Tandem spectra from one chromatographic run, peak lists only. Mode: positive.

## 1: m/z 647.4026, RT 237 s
<pre>
Mz 215.1272 Int 999
Mz 629.3778 Int 274
Mz 133.0903 Int 271
Mz 647.4071 Int 211
Mz 89.0608 Int 142
Mz 202.1228 Int 131
Mz 259.1505 Int 120
Mz 645.3596 Int 114
Mz 303.1798 Int 92
Mz 631.0406 Int 88
Mz 275.1347 Int 78
Mz 631.3640 Int 75
Mz 164.1073 Int 71
Mz 207.1082 Int 71
Mz 480.3145 Int 71
Mz 452.3729 Int 67
Mz 368.4309 Int 65
Mz 329.1966 Int 63
Mz 171.0726 Int 62
Mz 589.1169 Int 62
Mz 161.0979 Int 60
Mz 200.9592 Int 60
Mz 304.1702 Int 60
Mz 495.0804 Int 60
Mz 616.3423 Int 60
Mz 120.0835 Int 58
Mz 260.1525 Int 58
Mz 295.1936 Int 58
</pre>

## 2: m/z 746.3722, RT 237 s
<pre>
Mz 746.3764 Int 999
Mz 97.0659 Int 174
Mz 180.1097 Int 143
Mz 293.1411 Int 143
Mz 454.2054 Int 143
Mz 412.1876 Int 137
Mz 371.1816 Int 131
Mz 150.0921 Int 128
Mz 321.6887 Int 125
Mz 364.1968 Int 125
Mz 405.2475 Int 125
Mz 275.0475 Int 121
Mz 213.1045 Int 118
Mz 221.1403 Int 118
Mz 270.0497 Int 118
Mz 547.2373 Int 118
Mz 265.1577 Int 115
Mz 295.1699 Int 115
Mz 744.3116 Int 115
Mz 113.0610 Int 112
Mz 283.1642 Int 112
Mz 329.1154 Int 112
Mz 369.1794 Int 112
Mz 743.4363 Int 112
Mz 451.1203 Int 109
Mz 479.4001 Int 109
Mz 136.0375 Int 103
Mz 233.1700 Int 100
</pre>

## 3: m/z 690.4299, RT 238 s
<pre>
Mz 215.1287 Int 999
Mz 690.4344 Int 564
Mz 303.1736 Int 130
Mz 673.3958 Int 114
Mz 655.3760 Int 107
Mz 171.0839 Int 89
Mz 87.0446 Int 81
Mz 259.1560 Int 81
Mz 89.0614 Int 79
Mz 347.2075 Int 79
Mz 401.2137 Int 75
Mz 146.0905 Int 73
Mz 216.1318 Int 73
Mz 687.3118 Int 71
Mz 265.1786 Int 68
Mz 163.0606 Int 62
Mz 651.1004 Int 60
Mz 189.1096 Int 58
Mz 275.0498 Int 58
Mz 593.3314 Int 58
Mz 130.1046 Int 57
Mz 135.0838 Int 57
Mz 136.0733 Int 57
Mz 165.1220 Int 57
Mz 367.2206 Int 57
Mz 84.0472 Int 55
Mz 144.1449 Int 55
Mz 177.1132 Int 55
</pre>

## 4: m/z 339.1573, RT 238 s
<pre>
Mz 339.1596 Int 999
Mz 257.1233 Int 113
Mz 337.1975 Int 111
Mz 109.1006 Int 91
Mz 123.0407 Int 91
Mz 253.1455 Int 85
Mz 261.1886 Int 85
Mz 245.1438 Int 83
Mz 94.0410 Int 81
Mz 265.1815 Int 81
Mz 263.1249 Int 73
Mz 117.0707 Int 70
Mz 337.2361 Int 70
Mz 267.0825 Int 68
Mz 181.0817 Int 66
Mz 197.1231 Int 66
Mz 299.1074 Int 65
Mz 117.0893 Int 63
Mz 203.1017 Int 63
Mz 77.0069 Int 61
Mz 285.1545 Int 61
Mz 150.0752 Int 60
Mz 295.1545 Int 60
Mz 195.0390 Int 58
Mz 255.0929 Int 58
Mz 269.1952 Int 58
Mz 305.0294 Int 58
Mz 273.0857 Int 57
</pre>

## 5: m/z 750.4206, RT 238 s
<pre>
Mz 750.4151 Int 999
Mz 747.9402 Int 414
Mz 748.4473 Int 334
Mz 747.3658 Int 295
Mz 177.1091 Int 163
Mz 131.0714 Int 160
Mz 748.3856 Int 160
Mz 87.0453 Int 153
Mz 509.3180 Int 150
Mz 225.1172 Int 122
Mz 311.1008 Int 122
Mz 384.2121 Int 119
Mz 687.2855 Int 119
Mz 739.2837 Int 111
Mz 247.1296 Int 109
Mz 687.3829 Int 106
Mz 722.4130 Int 104
Mz 492.2763 Int 98
Mz 262.0269 Int 96
Mz 264.1218 Int 96
Mz 305.1912 Int 96
Mz 544.7243 Int 96
Mz 656.1998 Int 96
Mz 534.1096 Int 93
Mz 739.4244 Int 93
Mz 505.1783 Int 91
Mz 96.0885 Int 88
Mz 291.1747 Int 88
</pre>

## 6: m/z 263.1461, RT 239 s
<pre>
Mz 200.0998 Int 999
Mz 158.0547 Int 284
Mz 209.1024 Int 135
Mz 167.0545 Int 133
Mz 201.0992 Int 121
Mz 116.0059 Int 103
Mz 149.0424 Int 84
Mz 124.9935 Int 71
Mz 191.0935 Int 71
Mz 97.9969 Int 67
Mz 195.2111 Int 61
Mz 175.0554 Int 57
Mz 136.0230 Int 55
Mz 109.0694 Int 54
Mz 140.0403 Int 53
Mz 229.0136 Int 53
Mz 123.9883 Int 51
Mz 174.0807 Int 51
Mz 191.1443 Int 50
Mz 138.9661 Int 47
Mz 173.0072 Int 47
Mz 255.0945 Int 46
Mz 156.9918 Int 45
Mz 199.0326 Int 45
Mz 221.0969 Int 45
Mz 222.0985 Int 45
Mz 116.9701 Int 42
Mz 123.0832 Int 42
</pre>

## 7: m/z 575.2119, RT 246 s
<pre>
Mz 180.1020 Int 999
Mz 133.0856 Int 630
Mz 89.0613 Int 443
Mz 305.1808 Int 435
Mz 572.3692 Int 347
Mz 573.3729 Int 237
Mz 572.3033 Int 215
Mz 221.1348 Int 193
Mz 177.1112 Int 190
Mz 573.2870 Int 184
Mz 307.1913 Int 168
Mz 229.1469 Int 160
Mz 267.1664 Int 160
Mz 119.0830 Int 157
Mz 155.0998 Int 151
Mz 211.1341 Int 143
Mz 538.3390 Int 140
Mz 207.0531 Int 138
Mz 372.2462 Int 124
Mz 331.7003 Int 118
Mz 102.0707 Int 110
Mz 188.1126 Int 107
Mz 209.0907 Int 107
Mz 468.2546 Int 107
Mz 295.1842 Int 105
Mz 425.9823 Int 105
Mz 217.0744 Int 102
Mz 277.1609 Int 102
</pre>

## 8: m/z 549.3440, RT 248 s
<pre>
Mz 549.3387 Int 999
Mz 299.1748 Int 912
Mz 300.1804 Int 733
Mz 547.3242 Int 686
Mz 199.1319 Int 478
Mz 425.2642 Int 306
Mz 301.1866 Int 225
Mz 134.9432 Int 172
Mz 401.2235 Int 168
Mz 283.1617 Int 161
Mz 200.1387 Int 158
Mz 233.1093 Int 158
Mz 177.1113 Int 148
Mz 247.1305 Int 138
Mz 115.0744 Int 135
Mz 216.1484 Int 135
Mz 415.0922 Int 135
Mz 319.2242 Int 131
Mz 134.0932 Int 128
Mz 285.1547 Int 128
Mz 459.1138 Int 128
Mz 545.2037 Int 128
Mz 211.1135 Int 124
Mz 476.2798 Int 124
Mz 497.2934 Int 124
Mz 513.2388 Int 124
Mz 249.1099 Int 118
Mz 159.1177 Int 114
</pre>

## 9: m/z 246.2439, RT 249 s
<pre>
Mz 246.2449 Int 999
Mz 83.0874 Int 131
Mz 124.0878 Int 115
Mz 229.1460 Int 86
Mz 173.0114 Int 78
Mz 191.1801 Int 78
Mz 229.2861 Int 77
Mz 85.0998 Int 71
Mz 197.1212 Int 71
Mz 199.1667 Int 71
Mz 228.2365 Int 71
Mz 125.0868 Int 67
Mz 93.0236 Int 66
Mz 227.1304 Int 66
Mz 203.0577 Int 64
Mz 212.1475 Int 64
Mz 225.0959 Int 62
Mz 187.1119 Int 60
Mz 211.1389 Int 60
Mz 114.9511 Int 58
Mz 125.0556 Int 58
Mz 151.0691 Int 58
Mz 155.9745 Int 58
Mz 214.8698 Int 55
Mz 219.0758 Int 55
Mz 202.2209 Int 53
Mz 233.9114 Int 53
Mz 121.1009 Int 51
</pre>

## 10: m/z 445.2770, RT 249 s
<pre>
Mz 445.2769 Int 999
Mz 443.2078 Int 121
Mz 315.0590 Int 104
Mz 180.1111 Int 98
Mz 237.1015 Int 97
Mz 205.1965 Int 85
Mz 207.1343 Int 83
Mz 185.0945 Int 74
Mz 217.0816 Int 74
Mz 233.0571 Int 71
Mz 152.0395 Int 69
Mz 330.1335 Int 66
Mz 359.1405 Int 66
Mz 125.0975 Int 64
Mz 170.0417 Int 64
Mz 187.1052 Int 64
Mz 212.1236 Int 64
Mz 428.3313 Int 64
Mz 395.2307 Int 62
Mz 204.1097 Int 60
Mz 236.9772 Int 60
Mz 144.0887 Int 59
Mz 195.9659 Int 59
Mz 325.2527 Int 59
Mz 121.0783 Int 57
Mz 265.1291 Int 57
Mz 301.1440 Int 57
Mz 434.7454 Int 57
</pre>

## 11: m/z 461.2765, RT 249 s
<pre>
Mz 461.2710 Int 999
Mz 442.4439 Int 140
Mz 459.2398 Int 116
Mz 389.2491 Int 111
Mz 378.6951 Int 109
Mz 178.0873 Int 102
Mz 244.1307 Int 99
Mz 253.1472 Int 95
Mz 217.0804 Int 92
Mz 179.0720 Int 88
Mz 293.1328 Int 88
Mz 450.2686 Int 88
Mz 174.0602 Int 83
Mz 142.0742 Int 80
Mz 177.1131 Int 80
Mz 228.1030 Int 80
Mz 137.0534 Int 78
Mz 267.0070 Int 78
Mz 283.1928 Int 78
Mz 317.1788 Int 78
Mz 341.1725 Int 78
Mz 86.0313 Int 76
Mz 131.0871 Int 76
Mz 143.1028 Int 76
Mz 371.4459 Int 76
Mz 377.1807 Int 76
Mz 390.2540 Int 76
Mz 391.1171 Int 76
</pre>

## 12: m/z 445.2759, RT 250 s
<pre>
Mz 445.2739 Int 999
Mz 336.6749 Int 112
Mz 443.2037 Int 108
Mz 147.1187 Int 92
Mz 282.9704 Int 88
Mz 428.2769 Int 84
Mz 313.1972 Int 80
Mz 175.0765 Int 74
Mz 251.1005 Int 74
Mz 100.0785 Int 70
Mz 149.0116 Int 70
Mz 235.1183 Int 68
Mz 426.2093 Int 68
Mz 268.0631 Int 66
Mz 317.1773 Int 66
Mz 389.1873 Int 66
Mz 439.0567 Int 66
Mz 203.0388 Int 64
Mz 243.1318 Int 64
Mz 333.1718 Int 64
Mz 385.2130 Int 64
Mz 246.1090 Int 62
Mz 285.0607 Int 62
Mz 291.1559 Int 62
Mz 111.0445 Int 60
Mz 215.1289 Int 60
Mz 229.1279 Int 60
Mz 239.1634 Int 60
</pre>

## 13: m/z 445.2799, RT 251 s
<pre>
Mz 445.2785 Int 999
Mz 159.1235 Int 107
Mz 364.2693 Int 73
Mz 246.1460 Int 65
Mz 443.2147 Int 62
Mz 248.1093 Int 59
Mz 192.1386 Int 56
Mz 331.1915 Int 56
Mz 355.1476 Int 53
Mz 416.6667 Int 53
Mz 179.0689 Int 52
Mz 367.1565 Int 52
Mz 216.1129 Int 51
Mz 279.2250 Int 51
Mz 437.7626 Int 51
Mz 81.0337 Int 49
Mz 319.1403 Int 49
Mz 425.2075 Int 49
Mz 118.0878 Int 48
Mz 363.1790 Int 48
Mz 381.0027 Int 48
Mz 402.0336 Int 48
Mz 288.1225 Int 46
Mz 289.1539 Int 46
Mz 296.0578 Int 46
Mz 318.1861 Int 46
Mz 354.3984 Int 46
Mz 401.1642 Int 46
</pre>

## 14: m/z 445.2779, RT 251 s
<pre>
Mz 445.2819 Int 999
Mz 251.1340 Int 92
Mz 380.7305 Int 89
Mz 241.0910 Int 87
Mz 172.0771 Int 79
Mz 237.0810 Int 79
Mz 443.2604 Int 79
Mz 126.0935 Int 71
Mz 281.1269 Int 71
Mz 306.0669 Int 66
Mz 287.2109 Int 65
Mz 429.1122 Int 65
Mz 111.1204 Int 63
Mz 143.0130 Int 63
Mz 197.1835 Int 63
Mz 338.2184 Int 63
Mz 429.0817 Int 63
Mz 361.1140 Int 60
Mz 321.1484 Int 58
Mz 419.9077 Int 58
Mz 95.0516 Int 57
Mz 215.1264 Int 57
Mz 275.1034 Int 57
Mz 163.1124 Int 52
Mz 229.0934 Int 52
Mz 241.1205 Int 52
Mz 279.1141 Int 52
Mz 279.1478 Int 52
</pre>

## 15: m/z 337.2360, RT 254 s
<pre>
Mz 337.2344 Int 999
Mz 335.2168 Int 971
Mz 123.0823 Int 177
Mz 223.0584 Int 148
Mz 155.1134 Int 134
Mz 127.0770 Int 132
Mz 292.2994 Int 118
Mz 145.1058 Int 94
Mz 311.2063 Int 94
Mz 200.1056 Int 92
Mz 310.1822 Int 92
Mz 186.0793 Int 87
Mz 242.1314 Int 87
Mz 81.0352 Int 85
Mz 89.0594 Int 85
Mz 171.0671 Int 85
Mz 235.0424 Int 82
Mz 95.0188 Int 78
Mz 79.0559 Int 75
Mz 126.0970 Int 75
Mz 154.0309 Int 75
Mz 181.0521 Int 75
Mz 207.0962 Int 75
Mz 253.0981 Int 75
Mz 229.1153 Int 73
Mz 263.1201 Int 73
Mz 309.1323 Int 73
Mz 165.0597 Int 71
</pre>

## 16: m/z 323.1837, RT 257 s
<pre>
Mz 323.1849 Int 999
Mz 207.0967 Int 241
Mz 289.1881 Int 215
Mz 321.1704 Int 175
Mz 321.2346 Int 159
Mz 155.1079 Int 132
Mz 95.0476 Int 129
Mz 295.9012 Int 126
Mz 311.0891 Int 126
Mz 180.1022 Int 122
Mz 215.1424 Int 122
Mz 139.0639 Int 119
Mz 235.1329 Int 116
Mz 231.0641 Int 112
Mz 183.1023 Int 109
Mz 233.1344 Int 109
Mz 311.1508 Int 109
Mz 252.0833 Int 106
Mz 219.1584 Int 103
Mz 305.1913 Int 103
Mz 79.0542 Int 99
Mz 83.0482 Int 99
Mz 263.1130 Int 99
Mz 283.1415 Int 99
Mz 99.0406 Int 96
Mz 183.0433 Int 96
Mz 83.0829 Int 93
Mz 165.1232 Int 93
</pre>

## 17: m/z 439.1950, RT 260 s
<pre>
Mz 439.1948 Int 999
Mz 319.1455 Int 225
Mz 379.1707 Int 136
Mz 177.1217 Int 123
Mz 437.1835 Int 123
Mz 314.1140 Int 106
Mz 276.1823 Int 102
Mz 436.2709 Int 102
Mz 437.2517 Int 89
Mz 161.1168 Int 87
Mz 229.1512 Int 87
Mz 365.2922 Int 87
Mz 317.2046 Int 84
Mz 107.0846 Int 82
Mz 331.2077 Int 82
Mz 125.0983 Int 78
Mz 171.1070 Int 76
Mz 189.0492 Int 71
Mz 214.9891 Int 71
Mz 416.0748 Int 71
Mz 143.0525 Int 69
Mz 145.0488 Int 69
Mz 188.1120 Int 69
Mz 216.1165 Int 69
Mz 235.1349 Int 69
Mz 321.1259 Int 69
Mz 329.1009 Int 69
Mz 209.1539 Int 67
</pre>

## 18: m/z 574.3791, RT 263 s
<pre>
Mz 143.1060 Int 999
Mz 574.3712 Int 599
Mz 89.0609 Int 347
Mz 557.3491 Int 200
Mz 275.1848 Int 176
Mz 571.2567 Int 138
Mz 135.0896 Int 133
Mz 572.3348 Int 122
Mz 413.0777 Int 116
Mz 295.1448 Int 114
Mz 249.1771 Int 111
Mz 133.0836 Int 106
Mz 303.8636 Int 100
Mz 417.4746 Int 100
Mz 169.1190 Int 97
Mz 347.9514 Int 95
Mz 350.1743 Int 95
Mz 451.2569 Int 95
Mz 87.0418 Int 92
Mz 179.0397 Int 92
Mz 393.1798 Int 92
Mz 520.2934 Int 92
Mz 180.0724 Int 89
Mz 265.1611 Int 89
Mz 284.0624 Int 89
Mz 317.1382 Int 89
Mz 135.1167 Int 87
Mz 219.1218 Int 87
</pre>

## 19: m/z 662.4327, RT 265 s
<pre>
Mz 143.1059 Int 999
Mz 662.4390 Int 621
Mz 645.4016 Int 429
Mz 133.0845 Int 340
Mz 341.1902 Int 202
Mz 349.2069 Int 170
Mz 265.1727 Int 164
Mz 166.0984 Int 161
Mz 660.0220 Int 161
Mz 192.0378 Int 151
Mz 262.0105 Int 142
Mz 144.0817 Int 139
Mz 498.0992 Int 135
Mz 269.1414 Int 132
Mz 277.1043 Int 123
Mz 248.1186 Int 120
Mz 239.2004 Int 117
Mz 483.1502 Int 113
Mz 213.1252 Int 110
Mz 296.1272 Int 110
Mz 365.1942 Int 110
Mz 388.2343 Int 110
Mz 113.0935 Int 104
Mz 145.0502 Int 104
Mz 155.0111 Int 104
Mz 384.1392 Int 104
Mz 483.5624 Int 104
Mz 659.2050 Int 104
</pre>

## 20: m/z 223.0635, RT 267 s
<pre>
Mz 207.0355 Int 999
Mz 209.0097 Int 761
Mz 208.0311 Int 568
Mz 197.1568 Int 559
Mz 205.1955 Int 458
Mz 210.0118 Int 431
Mz 149.1364 Int 394
Mz 135.0849 Int 367
Mz 98.0661 Int 302
Mz 196.9732 Int 293
Mz 190.0294 Int 284
Mz 179.1243 Int 275
Mz 199.0600 Int 275
Mz 201.0396 Int 257
Mz 181.0806 Int 247
Mz 189.1562 Int 247
Mz 137.1562 Int 238
Mz 100.0775 Int 229
Mz 207.1649 Int 229
Mz 83.0858 Int 220
Mz 192.0290 Int 220
Mz 97.0604 Int 211
Mz 181.0013 Int 211
Mz 190.9960 Int 211
Mz 95.0874 Int 202
Mz 134.9778 Int 202
Mz 154.0031 Int 202
Mz 182.9896 Int 202
</pre>

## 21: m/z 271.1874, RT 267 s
<pre>
Mz 271.1882 Int 999
Mz 125.0941 Int 144
Mz 98.0572 Int 131
Mz 99.0802 Int 128
Mz 197.1177 Int 125
Mz 179.0877 Int 122
Mz 256.0025 Int 115
Mz 230.1524 Int 112
Mz 149.0908 Int 109
Mz 125.0579 Int 102
Mz 255.2007 Int 102
Mz 83.0514 Int 99
Mz 233.0622 Int 99
Mz 177.0785 Int 96
Mz 194.1208 Int 96
Mz 121.1009 Int 93
Mz 123.1180 Int 93
Mz 177.0330 Int 93
Mz 163.1509 Int 90
Mz 190.1136 Int 90
Mz 234.2201 Int 90
Mz 253.1798 Int 90
Mz 237.1642 Int 86
Mz 253.1293 Int 86
Mz 109.1000 Int 83
Mz 168.9854 Int 83
Mz 193.1573 Int 83
Mz 127.0927 Int 80
</pre>

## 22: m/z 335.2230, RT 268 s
<pre>
Mz 333.2014 Int 999
Mz 333.1335 Int 563
Mz 150.0983 Int 380
Mz 85.0285 Int 357
Mz 319.2868 Int 357
Mz 203.1045 Int 349
Mz 223.0666 Int 333
Mz 227.1996 Int 333
Mz 242.2100 Int 325
Mz 97.0647 Int 301
Mz 135.0802 Int 301
Mz 193.1209 Int 293
Mz 300.1891 Int 293
Mz 90.0643 Int 285
Mz 219.0884 Int 277
Mz 316.2204 Int 277
Mz 191.0276 Int 269
Mz 273.8426 Int 269
Mz 274.1940 Int 269
Mz 333.2647 Int 269
Mz 195.0302 Int 262
Mz 267.1001 Int 262
Mz 291.1977 Int 262
Mz 300.7065 Int 262
Mz 307.1231 Int 262
Mz 169.0060 Int 254
Mz 83.0813 Int 246
Mz 182.9327 Int 238
</pre>

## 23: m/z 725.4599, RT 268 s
<pre>
Mz 397.2384 Int 999
Mz 723.4732 Int 617
Mz 722.3912 Int 554
Mz 723.4073 Int 481
Mz 667.2963 Int 454
Mz 274.1820 Int 445
Mz 117.0962 Int 409
Mz 135.1190 Int 409
Mz 262.1288 Int 400
Mz 508.9481 Int 400
Mz 643.4041 Int 400
Mz 192.0726 Int 372
Mz 333.2057 Int 372
Mz 482.2523 Int 372
Mz 558.5067 Int 372
Mz 145.1009 Int 363
Mz 313.2469 Int 354
Mz 321.1616 Int 354
Mz 314.1184 Int 345
Mz 192.0925 Int 336
Mz 463.1281 Int 336
Mz 188.0999 Int 327
Mz 277.1357 Int 327
Mz 266.9861 Int 318
Mz 329.1520 Int 318
Mz 428.1697 Int 318
Mz 682.6741 Int 318
Mz 153.0974 Int 309
</pre>

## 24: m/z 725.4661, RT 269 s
<pre>
Mz 725.4651 Int 999
Mz 660.6294 Int 178
Mz 301.1438 Int 159
Mz 161.0877 Int 156
Mz 395.2339 Int 152
Mz 570.1724 Int 149
Mz 566.3401 Int 143
Mz 623.2192 Int 143
Mz 379.2934 Int 140
Mz 625.4272 Int 140
Mz 636.0133 Int 133
Mz 380.2883 Int 130
Mz 381.1828 Int 130
Mz 109.0544 Int 126
Mz 251.0557 Int 126
Mz 603.1820 Int 126
Mz 193.1589 Int 123
Mz 723.4051 Int 123
Mz 167.0951 Int 120
Mz 349.1788 Int 117
Mz 385.1862 Int 117
Mz 551.7507 Int 117
Mz 123.0442 Int 114
Mz 89.0590 Int 110
Mz 145.0658 Int 110
Mz 351.2566 Int 110
Mz 460.0539 Int 110
Mz 657.3480 Int 110
</pre>

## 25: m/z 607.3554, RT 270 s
<pre>
Mz 607.3641 Int 999
Mz 351.2162 Int 203
Mz 605.2925 Int 182
Mz 201.1301 Int 167
Mz 321.2064 Int 141
Mz 604.3260 Int 121
Mz 377.2077 Int 110
Mz 326.1041 Int 108
Mz 339.1833 Int 105
Mz 337.2447 Int 103
Mz 446.2545 Int 100
Mz 539.8544 Int 100
Mz 82.0743 Int 95
Mz 325.1710 Int 95
Mz 268.1843 Int 92
Mz 538.0142 Int 92
Mz 99.0422 Int 87
Mz 342.1987 Int 87
Mz 310.0960 Int 85
Mz 367.1807 Int 85
Mz 449.2266 Int 85
Mz 209.9659 Int 82
Mz 227.1432 Int 82
Mz 331.1871 Int 82
Mz 332.1320 Int 82
Mz 431.1562 Int 82
Mz 541.0587 Int 82
Mz 552.3481 Int 82
</pre>

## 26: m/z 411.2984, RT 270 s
<pre>
Mz 411.3044 Int 999
Mz 143.1074 Int 162
Mz 283.0997 Int 134
Mz 101.0619 Int 124
Mz 409.2817 Int 118
Mz 409.1722 Int 98
Mz 77.0073 Int 92
Mz 295.1562 Int 86
Mz 357.2359 Int 82
Mz 101.0398 Int 74
Mz 313.1142 Int 74
Mz 123.0946 Int 72
Mz 241.1717 Int 72
Mz 282.1383 Int 72
Mz 387.0818 Int 72
Mz 389.6889 Int 72
Mz 377.1482 Int 70
Mz 213.1354 Int 68
Mz 129.1224 Int 66
Mz 158.0631 Int 66
Mz 249.1690 Int 66
Mz 339.1428 Int 66
Mz 120.0857 Int 64
Mz 271.2047 Int 64
Mz 338.9984 Int 64
Mz 409.2214 Int 64
Mz 150.9776 Int 62
Mz 144.1147 Int 60
</pre>

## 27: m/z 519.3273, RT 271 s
<pre>
Mz 129.9749 Int 999
Mz 331.1920 Int 999
Mz 503.3130 Int 999
Mz 115.0761 Int 906
Mz 517.3022 Int 869
Mz 390.2019 Int 851
Mz 517.2751 Int 814
Mz 83.0481 Int 721
Mz 171.9938 Int 721
Mz 183.0540 Int 721
Mz 263.0864 Int 721
Mz 123.0508 Int 703
Mz 263.1631 Int 703
Mz 156.1608 Int 684
Mz 160.0748 Int 684
Mz 97.1019 Int 666
Mz 221.1575 Int 666
Mz 499.9272 Int 666
Mz 111.0720 Int 648
Mz 215.1839 Int 648
Mz 321.2111 Int 648
Mz 510.3053 Int 648
Mz 254.1412 Int 629
Mz 99.0782 Int 610
Mz 159.0809 Int 610
Mz 292.1218 Int 610
Mz 116.0107 Int 592
Mz 255.0379 Int 592
</pre>

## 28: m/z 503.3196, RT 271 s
<pre>
Mz 503.3184 Int 999
Mz 301.1374 Int 87
Mz 175.1284 Int 81
Mz 501.2474 Int 71
Mz 135.1232 Int 61
Mz 275.1176 Int 60
Mz 467.2149 Int 60
Mz 336.6784 Int 57
Mz 392.2289 Int 56
Mz 189.0891 Int 54
Mz 200.1386 Int 53
Mz 393.7307 Int 53
Mz 483.9330 Int 53
Mz 87.0852 Int 51
Mz 156.0896 Int 51
Mz 501.2888 Int 51
Mz 273.0636 Int 50
Mz 102.0679 Int 49
Mz 180.1054 Int 49
Mz 308.1370 Int 49
Mz 178.7923 Int 47
Mz 220.1082 Int 47
Mz 383.2081 Int 47
Mz 429.2167 Int 47
Mz 195.0706 Int 46
Mz 257.1607 Int 46
Mz 374.6739 Int 46
Mz 382.1251 Int 46
</pre>

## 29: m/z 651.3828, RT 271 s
<pre>
Mz 651.3913 Int 999
Mz 89.0584 Int 198
Mz 337.2441 Int 198
Mz 325.2017 Int 154
Mz 133.0829 Int 145
Mz 383.1353 Int 135
Mz 99.0475 Int 126
Mz 364.2322 Int 126
Mz 504.2238 Int 118
Mz 307.1893 Int 115
Mz 227.7852 Int 112
Mz 335.2249 Int 112
Mz 409.1984 Int 112
Mz 147.1165 Int 110
Mz 337.1642 Int 110
Mz 379.2898 Int 107
Mz 428.2111 Int 107
Mz 538.4867 Int 107
Mz 146.0970 Int 104
Mz 213.0919 Int 104
Mz 179.1005 Int 99
Mz 195.1360 Int 99
Mz 80.0530 Int 96
Mz 116.0727 Int 96
Mz 363.7152 Int 96
Mz 431.1313 Int 96
Mz 615.3353 Int 96
Mz 227.0780 Int 93
</pre>

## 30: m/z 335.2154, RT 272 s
<pre>
Mz 335.2189 Int 999
Mz 333.2017 Int 188
Mz 237.2233 Int 99
Mz 195.1008 Int 69
Mz 281.9556 Int 67
Mz 207.1031 Int 61
Mz 213.1475 Int 61
Mz 331.2126 Int 61
Mz 174.0509 Int 60
Mz 223.0931 Int 60
Mz 227.1236 Int 56
Mz 93.0683 Int 54
Mz 333.1613 Int 54
Mz 146.0709 Int 52
Mz 175.0631 Int 52
Mz 221.1507 Int 52
Mz 314.9887 Int 52
Mz 94.0375 Int 50
Mz 221.1071 Int 50
Mz 109.0990 Int 48
Mz 123.0409 Int 48
Mz 181.1232 Int 48
Mz 165.0511 Int 47
Mz 247.0490 Int 47
Mz 157.0989 Int 45
Mz 192.0604 Int 45
Mz 258.1517 Int 45
Mz 277.1326 Int 45
</pre>

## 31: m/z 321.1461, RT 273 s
<pre>
Mz 321.1469 Int 999
Mz 171.1358 Int 184
Mz 319.2236 Int 181
Mz 277.1793 Int 176
Mz 186.9928 Int 138
Mz 316.1073 Int 118
Mz 109.1063 Int 115
Mz 142.9988 Int 112
Mz 249.1381 Int 109
Mz 255.1901 Int 109
Mz 151.0938 Int 107
Mz 228.0230 Int 107
Mz 277.2112 Int 101
Mz 305.1887 Int 101
Mz 95.0506 Int 95
Mz 167.1118 Int 95
Mz 242.0842 Int 95
Mz 91.0538 Int 92
Mz 107.0503 Int 92
Mz 155.0823 Int 92
Mz 185.0938 Int 92
Mz 198.0920 Int 92
Mz 108.0830 Int 89
Mz 133.9960 Int 89
Mz 195.1372 Int 89
Mz 94.0684 Int 86
Mz 221.0672 Int 86
Mz 225.1843 Int 86
</pre>

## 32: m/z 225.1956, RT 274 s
<pre>
Mz 225.1991 Int 999
Mz 221.1524 Int 171
Mz 93.0678 Int 126
Mz 125.0962 Int 123
Mz 153.0227 Int 120
Mz 144.1227 Int 114
Mz 167.0560 Int 111
Mz 171.1634 Int 105
Mz 166.0956 Int 102
Mz 215.1021 Int 99
Mz 92.0555 Int 96
Mz 95.0867 Int 96
Mz 165.0532 Int 93
Mz 113.0984 Int 87
Mz 158.1069 Int 87
Mz 107.0846 Int 84
Mz 99.0805 Int 81
Mz 199.0627 Int 81
Mz 185.1601 Int 78
Mz 81.0336 Int 75
Mz 216.1107 Int 75
Mz 98.0665 Int 72
Mz 149.0117 Int 69
Mz 160.9892 Int 69
Mz 81.0692 Int 66
Mz 149.1307 Int 66
Mz 151.9513 Int 66
Mz 195.0969 Int 60
</pre>

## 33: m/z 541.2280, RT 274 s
<pre>
Mz 541.2201 Int 999
Mz 361.1649 Int 298
Mz 89.0597 Int 265
Mz 421.1811 Int 171
Mz 539.2039 Int 162
Mz 99.0840 Int 156
Mz 135.1173 Int 156
Mz 220.1408 Int 153
Mz 479.2270 Int 136
Mz 422.1694 Int 133
Mz 119.0862 Int 130
Mz 534.3478 Int 130
Mz 539.2668 Int 130
Mz 219.1386 Int 127
Mz 488.7828 Int 127
Mz 325.2075 Int 118
Mz 350.3239 Int 118
Mz 378.1665 Int 118
Mz 255.1851 Int 115
Mz 525.2782 Int 115
Mz 526.3718 Int 115
Mz 233.1780 Int 112
Mz 266.1287 Int 112
Mz 309.2042 Int 112
Mz 139.0820 Int 109
Mz 167.0232 Int 109
Mz 95.0882 Int 106
Mz 239.1738 Int 106
</pre>

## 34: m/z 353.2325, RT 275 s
<pre>
Mz 353.2289 Int 999
Mz 351.2120 Int 599
Mz 265.1779 Int 259
Mz 137.0576 Int 228
Mz 331.3014 Int 198
Mz 249.1435 Int 193
Mz 335.2215 Int 172
Mz 239.1237 Int 162
Mz 293.2177 Int 162
Mz 250.1513 Int 140
Mz 265.1380 Int 137
Mz 291.1641 Int 134
Mz 277.1390 Int 132
Mz 223.1301 Int 127
Mz 75.0284 Int 114
Mz 131.0180 Int 112
Mz 183.0617 Int 107
Mz 237.1480 Int 99
Mz 270.1031 Int 96
Mz 185.0519 Int 94
Mz 206.1205 Int 91
Mz 216.1834 Int 91
Mz 337.2654 Int 91
Mz 190.1041 Int 89
Mz 279.1861 Int 86
Mz 189.1569 Int 84
Mz 284.1114 Int 84
Mz 337.2326 Int 84
</pre>

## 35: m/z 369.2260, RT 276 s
<pre>
Mz 367.2061 Int 999
Mz 281.1692 Int 483
Mz 193.1220 Int 303
Mz 137.0569 Int 298
Mz 226.0767 Int 293
Mz 295.1445 Int 289
Mz 307.1494 Int 279
Mz 209.1217 Int 251
Mz 265.0990 Int 232
Mz 308.1984 Int 213
Mz 281.1367 Int 208
Mz 351.2087 Int 204
Mz 193.0831 Int 199
Mz 251.1565 Int 199
Mz 301.1278 Int 199
Mz 191.0220 Int 189
Mz 89.0617 Int 185
Mz 164.1187 Int 185
Mz 261.1647 Int 180
Mz 329.2107 Int 175
Mz 211.0942 Int 170
Mz 221.1501 Int 170
Mz 317.1252 Int 170
Mz 327.1857 Int 170
Mz 175.0374 Int 166
Mz 331.2099 Int 166
Mz 151.0737 Int 161
Mz 122.0509 Int 156
</pre>

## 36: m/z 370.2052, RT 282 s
<pre>
Mz 370.2009 Int 999
Mz 253.1427 Int 226
Mz 281.1736 Int 216
Mz 139.0373 Int 193
Mz 125.0203 Int 187
Mz 311.1794 Int 146
Mz 324.2010 Int 122
Mz 120.0882 Int 120
Mz 119.0846 Int 117
Mz 152.0766 Int 114
Mz 221.1205 Int 114
Mz 255.1209 Int 114
Mz 235.1216 Int 109
Mz 196.1024 Int 107
Mz 353.2097 Int 107
Mz 124.0450 Int 101
Mz 151.0712 Int 101
Mz 164.1454 Int 101
Mz 205.0430 Int 99
Mz 323.0508 Int 99
Mz 337.2162 Int 99
Mz 350.2291 Int 99
Mz 99.0512 Int 96
Mz 123.0412 Int 96
Mz 193.0811 Int 96
Mz 341.1533 Int 94
Mz 368.2295 Int 94
Mz 131.9791 Int 91
</pre>

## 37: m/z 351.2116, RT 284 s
<pre>
Mz 351.2149 Int 999
Mz 349.2041 Int 343
Mz 265.1387 Int 275
Mz 263.1697 Int 223
Mz 251.1202 Int 158
Mz 179.0710 Int 142
Mz 249.1518 Int 140
Mz 331.3025 Int 126
Mz 153.0509 Int 116
Mz 130.0848 Int 112
Mz 193.1182 Int 112
Mz 221.0821 Int 112
Mz 333.1948 Int 110
Mz 293.1735 Int 106
Mz 279.1515 Int 104
Mz 209.0801 Int 102
Mz 175.0575 Int 94
Mz 221.1075 Int 92
Mz 135.0798 Int 90
Mz 217.1131 Int 86
Mz 207.1324 Int 84
Mz 237.1102 Int 84
Mz 180.1533 Int 82
Mz 266.1456 Int 82
Mz 263.1201 Int 80
Mz 261.1859 Int 74
Mz 296.1054 Int 74
Mz 83.0100 Int 70
</pre>

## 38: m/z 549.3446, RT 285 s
<pre>
Mz 180.1021 Int 999
Mz 257.1688 Int 495
Mz 305.1838 Int 388
Mz 547.3562 Int 223
Mz 549.3450 Int 220
Mz 134.0974 Int 199
Mz 258.1659 Int 181
Mz 181.1060 Int 151
Mz 293.2199 Int 150
Mz 215.1404 Int 116
Mz 424.7203 Int 103
Mz 177.1127 Int 78
Mz 333.2172 Int 78
Mz 261.1623 Int 76
Mz 255.1566 Int 74
Mz 181.0542 Int 72
Mz 306.1870 Int 72
Mz 303.1331 Int 68
Mz 89.0576 Int 66
Mz 307.1879 Int 66
Mz 309.1566 Int 66
Mz 108.0709 Int 63
Mz 245.1635 Int 63
Mz 544.1620 Int 63
Mz 546.3310 Int 63
Mz 97.0634 Int 61
Mz 275.2250 Int 61
Mz 336.2248 Int 61
</pre>

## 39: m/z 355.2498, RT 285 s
<pre>
Mz 355.2470 Int 999
Mz 339.2311 Int 193
Mz 331.2996 Int 165
Mz 332.3005 Int 150
Mz 337.2165 Int 150
Mz 77.0053 Int 142
Mz 121.0698 Int 132
Mz 353.2314 Int 132
Mz 179.0758 Int 108
Mz 209.1661 Int 83
Mz 296.1591 Int 83
Mz 269.1503 Int 81
Mz 169.0160 Int 75
Mz 236.1690 Int 75
Mz 173.0081 Int 73
Mz 175.0294 Int 73
Mz 331.2730 Int 73
Mz 341.1971 Int 73
Mz 123.1222 Int 71
Mz 137.0940 Int 71
Mz 198.0552 Int 71
Mz 109.0269 Int 69
Mz 79.0204 Int 67
Mz 117.0380 Int 67
Mz 353.0768 Int 67
Mz 83.0856 Int 65
Mz 149.0570 Int 65
Mz 117.0721 Int 61
</pre>

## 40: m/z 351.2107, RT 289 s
<pre>
Mz 351.2119 Int 999
Mz 153.0569 Int 172
Mz 195.0618 Int 169
Mz 125.0220 Int 167
Mz 263.1644 Int 153
Mz 97.0670 Int 146
Mz 149.0573 Int 136
Mz 207.1320 Int 134
Mz 265.1758 Int 134
Mz 265.1438 Int 132
Mz 93.0316 Int 129
Mz 171.1368 Int 129
Mz 349.1902 Int 125
Mz 291.1634 Int 113
Mz 165.0489 Int 108
Mz 311.3614 Int 106
Mz 223.1330 Int 103
Mz 80.0240 Int 99
Mz 117.0736 Int 96
Mz 293.2126 Int 94
Mz 122.0365 Int 89
Mz 163.1140 Int 89
Mz 221.1490 Int 85
Mz 279.1925 Int 85
Mz 97.1015 Int 82
Mz 179.0988 Int 82
Mz 203.0617 Int 82
Mz 251.1621 Int 82
</pre>

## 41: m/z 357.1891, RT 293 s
<pre>
Mz 357.1885 Int 999
Mz 332.3056 Int 72
Mz 135.1144 Int 67
Mz 123.1169 Int 59
Mz 315.1695 Int 57
Mz 119.0874 Int 52
Mz 239.1748 Int 49
Mz 337.2180 Int 49
Mz 85.0694 Int 44
Mz 121.1028 Int 44
Mz 211.0862 Int 42
Mz 95.0861 Int 41
Mz 339.2348 Int 40
Mz 339.7997 Int 40
Mz 245.2274 Int 38
Mz 323.2372 Int 37
Mz 337.2548 Int 37
Mz 116.9835 Int 36
Mz 187.0627 Int 35
Mz 133.0996 Int 34
Mz 162.1345 Int 34
Mz 168.1100 Int 34
Mz 259.1669 Int 34
Mz 335.2094 Int 34
Mz 251.2431 Int 33
Mz 325.1808 Int 33
Mz 230.9419 Int 32
Mz 231.1344 Int 32
</pre>

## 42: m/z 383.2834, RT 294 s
<pre>
Mz 171.1383 Int 999
Mz 172.1406 Int 134
Mz 365.2558 Int 130
Mz 366.2595 Int 42
Mz 381.1904 Int 25
</pre>

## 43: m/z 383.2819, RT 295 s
<pre>
Mz 171.1380 Int 999
Mz 172.1413 Int 193
Mz 365.2494 Int 103
Mz 366.2614 Int 53
Mz 381.1865 Int 34
Mz 147.1180 Int 23
</pre>

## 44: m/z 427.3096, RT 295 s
<pre>
Mz 171.1381 Int 999
Mz 409.2789 Int 152
Mz 172.1421 Int 95
Mz 89.0596 Int 28
Mz 410.2781 Int 28
Mz 133.0874 Int 27
Mz 427.3043 Int 21
</pre>

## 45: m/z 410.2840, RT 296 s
<pre>
Mz 171.1382 Int 999
Mz 172.1400 Int 156
Mz 177.1196 Int 39
Mz 133.0868 Int 26
Mz 311.1210 Int 21
</pre>

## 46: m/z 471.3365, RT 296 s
<pre>
Mz 171.1382 Int 999
Mz 453.3054 Int 163
Mz 172.1414 Int 116
Mz 471.3327 Int 46
Mz 133.0849 Int 38
Mz 454.3109 Int 37
Mz 89.0601 Int 29
</pre>

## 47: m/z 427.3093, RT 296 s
<pre>
Mz 171.1380 Int 999
Mz 409.2813 Int 154
Mz 172.1419 Int 150
Mz 427.3115 Int 51
Mz 410.2865 Int 38
Mz 133.0862 Int 34
Mz 89.0597 Int 33
</pre>

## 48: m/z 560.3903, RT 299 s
<pre>
Mz 171.1380 Int 999
Mz 558.3850 Int 355
Mz 541.3578 Int 203
Mz 172.1417 Int 108
Mz 133.0851 Int 63
Mz 542.3620 Int 51
Mz 89.0595 Int 45
Mz 303.2156 Int 27
Mz 177.1107 Int 26
Mz 560.3924 Int 24
</pre>

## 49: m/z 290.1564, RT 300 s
<pre>
Mz 290.1558 Int 999
Mz 171.1358 Int 389
Mz 171.0123 Int 130
Mz 277.0982 Int 110
Mz 251.0826 Int 100
Mz 109.1030 Int 97
Mz 223.1214 Int 97
Mz 183.0741 Int 82
Mz 163.0278 Int 80
Mz 224.1107 Int 78
Mz 253.1648 Int 73
Mz 259.0839 Int 72
Mz 107.0875 Int 70
Mz 221.1171 Int 67
Mz 139.0526 Int 65
Mz 79.0554 Int 63
Mz 246.1344 Int 63
Mz 207.0556 Int 62
Mz 215.0608 Int 62
Mz 145.0182 Int 60
Mz 204.1219 Int 60
Mz 239.2072 Int 60
Mz 256.1755 Int 60
Mz 162.9815 Int 58
Mz 83.0867 Int 57
Mz 261.8542 Int 57
Mz 135.1074 Int 55
Mz 227.1073 Int 55
</pre>

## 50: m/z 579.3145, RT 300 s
<pre>
Mz 579.3151 Int 999
Mz 577.3226 Int 507
Mz 171.1371 Int 86
Mz 295.1986 Int 85
Mz 409.1710 Int 74
Mz 537.3000 Int 68
Mz 339.1715 Int 62
Mz 535.2823 Int 59
Mz 337.9064 Int 56
Mz 265.1808 Int 55
Mz 293.2047 Int 55
Mz 251.0789 Int 52
Mz 328.1838 Int 51
Mz 492.2209 Int 49
Mz 126.9964 Int 47
Mz 576.3793 Int 47
Mz 416.4633 Int 45
Mz 397.2393 Int 41
Mz 401.2719 Int 40
Mz 551.5553 Int 40
Mz 559.2705 Int 40
Mz 291.1400 Int 39
Mz 320.1635 Int 39
Mz 472.1352 Int 39
Mz 517.2193 Int 39
Mz 417.1410 Int 38
Mz 175.0782 Int 36
Mz 321.2507 Int 36
</pre>

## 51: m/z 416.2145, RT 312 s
<pre>
Mz 119.0858 Int 999
Mz 135.0779 Int 167
Mz 120.0883 Int 72
Mz 414.1624 Int 49
Mz 409.1622 Int 40
Mz 91.0546 Int 39
Mz 414.2474 Int 38
Mz 391.1483 Int 37
Mz 136.0837 Int 35
Mz 258.9947 Int 29
Mz 221.1544 Int 27
Mz 396.1645 Int 27
Mz 104.0499 Int 26
Mz 416.2195 Int 26
Mz 185.1298 Int 26
Mz 361.1866 Int 24
Mz 107.0852 Int 23
Mz 147.0640 Int 23
Mz 193.0259 Int 23
Mz 161.1341 Int 22
Mz 81.0615 Int 22
Mz 238.1570 Int 22
Mz 299.1873 Int 22
Mz 205.1414 Int 20
Mz 229.0709 Int 20
Mz 387.1564 Int 20
</pre>

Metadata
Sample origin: Homo sapiens
MS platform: maXis impact HD
Extract: 90% ethanol-water
Material: stool (fecal swab)
Method: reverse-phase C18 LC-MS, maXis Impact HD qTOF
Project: American Gut Phase 1 - Metabolomics
